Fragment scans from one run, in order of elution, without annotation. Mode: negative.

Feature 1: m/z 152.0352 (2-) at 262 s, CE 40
  79.9570 3
  80.9648 2
  84.5717 2
  106.9805 4
  109.0403 2
  122.0374 23
  135.7417 2
  137.0193 5
  143.9314 1
  152.0349 100

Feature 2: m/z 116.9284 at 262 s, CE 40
  100.9258 100

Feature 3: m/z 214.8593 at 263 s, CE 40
  97.9314 4
  114.9341 38
  116.9284 43
  129.0677 3
  171.0782 4
  197.8356 6
  197.8566 100
  197.8895 3
  214.8593 63

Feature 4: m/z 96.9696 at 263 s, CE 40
  76.9700 5
  78.9588 100
  78.9666 50
  96.9693 17

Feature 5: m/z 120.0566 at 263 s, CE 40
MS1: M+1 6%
  93.0346 72
  100.9259 10
  102.9299 10
  120.0565 100

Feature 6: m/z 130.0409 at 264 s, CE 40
  65.9135 63
  81.0876 60
  87.0451 69
  99.9688 60
  104.9386 61
  130.0407 100

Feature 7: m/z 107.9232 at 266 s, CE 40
  65.0144 4
  99.9258 100
  100.9258 10

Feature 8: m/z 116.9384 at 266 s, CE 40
  99.9257 100

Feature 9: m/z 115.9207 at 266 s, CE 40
  74.0247 4
  99.9257 100
  115.9206 21

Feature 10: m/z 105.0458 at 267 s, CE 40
  59.0137 100
  61.0292 36
  78.9590 24
  89.0949 8
  105.0455 24

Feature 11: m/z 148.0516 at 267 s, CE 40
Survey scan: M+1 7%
  59.5353 75
  74.2750 96
  79.3481 78
  119.4867 73
  128.7001 100

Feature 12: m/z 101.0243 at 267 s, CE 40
  57.0343 100
  101.0242 68

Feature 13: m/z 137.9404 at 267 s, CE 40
  91.0187 4
  108.0216 100
  111.9374 35
  137.9406 19

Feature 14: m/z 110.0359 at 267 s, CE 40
  55.2866 17
  110.0362 100

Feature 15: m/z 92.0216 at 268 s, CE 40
  50.0034 3
  59.0136 12
  59.9670 6
  60.0170 19
  60.9667 6
  65.0144 8
  74.9907 26
  75.9902 100
  75.9943 16
  92.0209 7

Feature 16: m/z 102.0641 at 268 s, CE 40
  50.0717 10
  57.0343 8
  73.0294 92
  76.8716 8
  102.0642 100

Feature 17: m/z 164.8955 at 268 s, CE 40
  59.0136 3
  74.9907 9
  91.0218 5
  91.0401 5
  121.0295 41
  147.8934 6
  149.0095 86
  164.8955 100

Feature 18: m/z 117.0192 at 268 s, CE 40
  99.9257 100

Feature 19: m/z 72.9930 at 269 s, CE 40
  72.9931 6
  73.0294 100

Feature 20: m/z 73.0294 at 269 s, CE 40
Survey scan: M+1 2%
  71.0140 1
  73.0294 100

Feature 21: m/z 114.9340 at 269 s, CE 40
  71.0139 1
  71.0500 3
  97.9312 22
  114.9342 100

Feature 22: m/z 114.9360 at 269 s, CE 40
  71.0137 1
  71.0502 4
  97.9313 20
  114.9342 100

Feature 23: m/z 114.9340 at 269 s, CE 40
  59.0136 1
  71.0138 1
  71.0502 4
  97.9313 20
  114.9342 100

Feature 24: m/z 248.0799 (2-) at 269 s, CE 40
  79.9575 5
  119.2641 3
  176.9947 7
  184.0016 84
  184.5039 15
  191.0098 4
  229.2394 7
  248.0800 100
  304.2688 5
  495.2079 4

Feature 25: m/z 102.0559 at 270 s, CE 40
  73.0295 60
  102.0558 100

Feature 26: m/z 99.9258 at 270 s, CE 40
  58.0296 11
  75.9314 1
  97.9554 1
  99.9258 100

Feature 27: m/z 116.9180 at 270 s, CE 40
  99.9258 100

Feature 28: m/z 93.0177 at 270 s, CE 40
  65.0396 31
  73.0114 47
  74.9907 100
  76.9875 66

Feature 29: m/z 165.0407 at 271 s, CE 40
  74.9907 12
  79.9573 80
  80.9649 6
  91.0218 3
  91.0399 8
  93.0343 3
  121.0294 43
  147.8932 7
  149.0094 100
  165.0410 24

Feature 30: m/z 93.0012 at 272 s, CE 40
  65.0396 31
  73.0115 43
  74.9907 100
  76.9876 60
  93.0014 43

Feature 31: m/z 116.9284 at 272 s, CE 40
  100.9258 100

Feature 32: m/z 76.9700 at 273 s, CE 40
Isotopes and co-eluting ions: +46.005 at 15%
  59.9671 2
  59.9851 6
  76.9700 100

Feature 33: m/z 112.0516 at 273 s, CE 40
  68.9957 17
  112.0516 100

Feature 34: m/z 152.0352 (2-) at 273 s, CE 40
  79.9570 3
  101.3208 2
  106.9814 2
  122.0374 30
  135.0323 2
  137.0201 7
  152.0349 100
  191.2700 2
  231.2984 2
  304.2694 2

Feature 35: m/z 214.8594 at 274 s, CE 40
  74.0247 4
  97.9312 3
  114.9339 35
  116.9284 40
  143.0829 3
  171.0778 6
  197.8357 5
  197.8565 100
  214.8593 66

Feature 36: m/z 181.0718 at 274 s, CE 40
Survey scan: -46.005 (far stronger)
  78.9590 100
  93.0344 33
  99.9262 37
  133.9039 34
  136.0147 39
  178.0292 34
  181.0699 70

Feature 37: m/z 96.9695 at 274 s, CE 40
  76.9701 5
  78.9589 100
  78.9668 46
  96.9695 19

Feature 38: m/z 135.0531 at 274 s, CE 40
  55.0187 30
  69.0345 56
  85.0296 17
  87.0451 100

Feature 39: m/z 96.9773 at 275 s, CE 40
  76.9700 4
  78.9590 100
  78.9668 48
  96.9773 23

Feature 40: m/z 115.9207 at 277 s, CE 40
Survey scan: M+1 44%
  99.9258 100
  115.9207 45

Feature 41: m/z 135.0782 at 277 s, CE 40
  55.0187 29
  69.0347 61
  85.0294 16
  87.0451 100

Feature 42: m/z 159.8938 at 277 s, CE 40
  83.1155 1
  112.0452 8
  113.9262 1
  116.9285 1
  142.8908 6
  159.8939 100

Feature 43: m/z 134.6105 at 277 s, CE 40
  55.0186 27
  69.0346 58
  85.0294 20
  87.0451 100

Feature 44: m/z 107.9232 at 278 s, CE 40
  65.0142 4
  99.9258 100
  100.9257 10

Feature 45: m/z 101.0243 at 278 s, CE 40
  57.0346 98
  101.0243 100

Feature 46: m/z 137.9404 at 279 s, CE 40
  91.0188 3
  108.0217 100
  111.9375 34
  137.9406 16

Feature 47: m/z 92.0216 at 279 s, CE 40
  59.0137 4
  59.9671 5
  60.0170 7
  60.9664 7
  65.0143 13
  74.9909 24
  75.9902 100
  75.9943 17
  92.0212 12

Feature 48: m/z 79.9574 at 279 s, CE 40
  51.8425 3
  52.9427 3
  55.0671 3
  59.1962 3
  69.7578 3
  79.9574 100

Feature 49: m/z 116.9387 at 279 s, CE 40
  99.9258 100

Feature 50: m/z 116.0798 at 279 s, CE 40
  99.9258 100

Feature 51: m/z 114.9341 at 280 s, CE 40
  71.0501 3
  91.8994 1
  97.0294 1
  97.9313 24
  114.9342 100

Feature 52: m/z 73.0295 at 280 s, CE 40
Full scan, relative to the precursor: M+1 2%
  71.0137 1
  73.0295 100

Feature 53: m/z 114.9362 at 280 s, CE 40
  71.0502 4
  97.0294 1
  97.9314 21
  114.9343 100

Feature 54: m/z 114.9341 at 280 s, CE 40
  71.0136 1
  71.0503 3
  97.9313 19
  114.9342 100

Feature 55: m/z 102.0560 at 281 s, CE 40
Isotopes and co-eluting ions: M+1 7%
  73.0295 62
  102.0558 100

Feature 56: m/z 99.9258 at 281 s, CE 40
  58.0297 11
  98.1045 1
  99.9258 100

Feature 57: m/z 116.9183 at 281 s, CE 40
  99.9258 100

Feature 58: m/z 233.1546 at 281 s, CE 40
  97.9313 6
  98.9391 58
  113.9261 52
  114.9336 2
  161.0621 2
  166.9657 3
  196.9757 18
  233.1548 100

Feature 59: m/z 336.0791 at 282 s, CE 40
  79.9570 5
  94.9807 6
  99.9257 48
  100.9259 29
  116.9285 48
  117.9287 34
  124.9913 100
  200.8592 17
  201.8590 80
  228.7563 7

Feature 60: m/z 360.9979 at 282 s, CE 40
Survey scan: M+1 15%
  99.9257 35
  116.9286 100
  142.9247 5
  160.8912 4
  200.8587 45
  211.9605 3
  240.7377 3

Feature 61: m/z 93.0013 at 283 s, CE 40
  65.0395 27
  73.0116 40
  74.9907 100
  76.9875 72
  93.0013 46

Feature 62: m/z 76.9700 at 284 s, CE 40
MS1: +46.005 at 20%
  59.9672 2
  59.9851 3
  76.9700 100

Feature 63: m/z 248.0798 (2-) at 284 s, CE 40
  79.9572 7
  176.9934 7
  184.0018 100
  184.5039 11
  248.0803 93

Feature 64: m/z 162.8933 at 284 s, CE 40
  73.0116 1
  89.0426 2
  116.9208 1
  119.0496 1
  121.0521 1
  135.0444 1
  135.9448 1
  145.8906 6
  147.0303 1
  162.8934 100

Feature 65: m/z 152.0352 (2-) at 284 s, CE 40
  52.0187 3
  68.0140 2
  80.9650 3
  96.0452 4
  109.0164 4
  122.0374 26
  124.0398 9
  135.0323 2
  137.0193 6
  152.0348 100

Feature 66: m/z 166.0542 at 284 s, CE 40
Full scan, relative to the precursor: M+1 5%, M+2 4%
  68.9957 100
  79.9573 35
  80.9569 4
  80.9652 3
  83.0138 3
  151.0069 3

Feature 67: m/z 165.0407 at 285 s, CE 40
  74.9907 9
  79.9573 100
  80.9650 6
  91.0219 3
  121.0294 39
  147.8928 7
  149.0094 89
  165.0413 19

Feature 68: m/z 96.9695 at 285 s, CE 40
  76.9700 4
  78.9589 100
  78.9668 48
  96.9695 20

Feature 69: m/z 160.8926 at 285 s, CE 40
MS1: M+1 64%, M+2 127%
  59.0136 1
  71.0138 1
  85.0293 3
  99.0450 1
  113.0415 26
  115.9207 3
  116.9284 2
  131.0521 2
  143.8898 7
  160.8927 100

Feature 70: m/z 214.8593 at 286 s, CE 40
  97.9311 4
  99.9257 4
  114.9340 33
  116.9286 42
  171.0770 4
  197.8567 100
  214.8594 73

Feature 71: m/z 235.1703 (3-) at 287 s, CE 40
  99.9258 5
  100.9335 100
  115.9206 64
  116.9285 3
  168.9597 9
  198.9704 40
  220.1469 22

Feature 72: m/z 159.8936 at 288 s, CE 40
  112.0452 5
  114.9743 1
  116.9443 1
  130.0558 1
  142.8911 6
  159.8938 100

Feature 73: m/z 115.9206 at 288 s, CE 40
  99.9257 100
  115.9206 25

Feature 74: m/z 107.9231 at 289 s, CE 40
  65.0144 6
  65.9984 5
  99.9258 100
  100.9257 11
  107.9253 4

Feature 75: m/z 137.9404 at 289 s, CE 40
  108.0216 100
  111.9374 34
  137.9406 15

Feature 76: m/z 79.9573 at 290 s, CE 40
  53.9187 2
  56.6526 2
  60.6800 2
  79.9573 100

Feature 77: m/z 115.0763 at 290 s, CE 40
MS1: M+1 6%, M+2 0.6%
  99.9257 100

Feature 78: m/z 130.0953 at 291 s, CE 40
  65.0142 28
  114.8920 11
  130.0957 100

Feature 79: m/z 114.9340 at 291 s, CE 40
  71.0137 1
  71.0500 4
  79.9262 1
  81.0482 1
  97.9313 21
  114.9341 100

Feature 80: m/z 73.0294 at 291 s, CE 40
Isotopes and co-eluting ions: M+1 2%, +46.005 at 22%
  56.9220 1
  73.0294 100

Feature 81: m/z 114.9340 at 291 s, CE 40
  71.0138 1
  71.0503 4
  97.0295 1
  97.9313 21
  114.9342 100

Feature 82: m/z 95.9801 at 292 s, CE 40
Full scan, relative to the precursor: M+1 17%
  77.9696 100
  95.9802 41

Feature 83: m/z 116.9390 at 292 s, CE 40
  99.9257 100

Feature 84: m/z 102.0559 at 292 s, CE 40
  59.0247 10
  73.0294 54
  102.0559 100

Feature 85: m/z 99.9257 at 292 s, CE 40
  58.0296 10
  66.0208 1
  97.0807 1
  99.9257 100

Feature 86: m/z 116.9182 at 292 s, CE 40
  99.9257 100

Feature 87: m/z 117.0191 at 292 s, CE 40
  99.9257 100

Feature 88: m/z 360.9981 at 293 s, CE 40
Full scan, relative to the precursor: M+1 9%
  99.9257 22
  116.9285 100
  200.8589 19

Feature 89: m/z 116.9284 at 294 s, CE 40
  100.9258 100

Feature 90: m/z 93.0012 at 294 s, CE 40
  65.0394 25
  73.0115 44
  74.9907 100
  76.9876 66
  93.0014 44

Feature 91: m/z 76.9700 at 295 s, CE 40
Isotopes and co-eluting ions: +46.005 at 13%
  59.9671 2
  59.9851 4
  76.9700 100

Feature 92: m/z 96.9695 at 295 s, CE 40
  76.9701 4
  78.9589 100
  78.9667 50
  96.9695 19

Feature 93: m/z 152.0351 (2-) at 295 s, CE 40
  68.0138 2
  79.0188 3
  80.9651 2
  82.0297 3
  96.0452 5
  109.0165 2
  122.0375 25
  124.0402 8
  137.0195 6
  152.0348 100

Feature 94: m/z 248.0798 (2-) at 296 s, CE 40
  50.3770 3
  79.9573 6
  176.9939 12
  184.0017 81
  184.5042 11
  191.0097 4
  235.0312 3
  245.2978 3
  248.0802 100
  394.9109 3

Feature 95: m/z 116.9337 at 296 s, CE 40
  99.9257 100

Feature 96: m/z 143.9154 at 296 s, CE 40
  82.0296 15
  99.9258 100
  126.0191 5
  143.9157 10

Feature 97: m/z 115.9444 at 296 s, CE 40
  99.9257 100
  115.9447 11

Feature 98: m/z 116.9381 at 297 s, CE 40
  99.9257 100

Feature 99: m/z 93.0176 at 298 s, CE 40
  65.0395 27
  73.0115 53
  74.9907 100
  76.9876 66

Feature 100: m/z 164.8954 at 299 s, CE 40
  72.0089 3
  74.9907 10
  91.0219 3
  93.0009 3
  93.0342 3
  121.0294 40
  147.8924 8
  148.0484 14
  149.0094 89
  164.8955 100

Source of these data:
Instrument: Thermo Q Exactive HF-X Orbitrap
Run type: pooled QC
Method: data-dependent MS/MS, negative mode
Sample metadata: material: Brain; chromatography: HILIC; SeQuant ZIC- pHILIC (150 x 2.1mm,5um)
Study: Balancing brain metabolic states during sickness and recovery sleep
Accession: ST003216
